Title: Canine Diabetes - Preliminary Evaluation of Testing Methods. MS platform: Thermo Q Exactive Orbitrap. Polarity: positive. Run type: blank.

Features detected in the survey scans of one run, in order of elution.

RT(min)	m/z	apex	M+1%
14.41	111.987	1.2e5	-
14.41	414.320	2.5e5	-
14.41	101.011	8.1e4	-
14.41	397.293	7.2e4	-
14.42	658.509	1.1e5	-
14.42	419.276	2.2e5	-
14.43	415.323	7.8e4	-
14.43	70.991	1.7e5	-
14.44	241.215	1.3e5	-
14.44	82.022	7.8e4	-
14.44	91.008	3.8e5	-
14.44	111.988	9.8e4	-
14.44	92.006	1.2e5	-
14.45	114.518	8.3e4	-
14.45	145.954	9.9e4	-
14.45	82.022	7.8e4	-
14.45	209.189	7.9e4	-
14.45	110.897	7.4e4	-
14.45	102.509	6.8e4	-
14.46	110.989	3.0e5	-
14.46	269.247	9.3e4	-
14.46	614.482	1.4e5	34
14.47	92.503	3.3e5	-
14.47	227.200	2.4e5	-
14.47	91.027	7.2e4	-
14.47	221.153	9.1e4	-
14.47	114.518	8.9e4	-
14.48	227.127	1.1e5	-
14.48	286.905	1.2e5	-
14.49	370.294	2.7e5	27
14.49	92.006	1.1e5	-
14.49	375.249	3.4e5	26
14.49	512.415	8.4e4	-
14.50	91.027	7.8e4	-
14.51	70.991	1.8e5	-
14.51	93.503	9.7e4	-
14.51	114.517	7.6e4	-
14.51	91.027	7.6e4	-
14.51	328.320	1.6e5	-
14.51	310.309	1.6e5	26
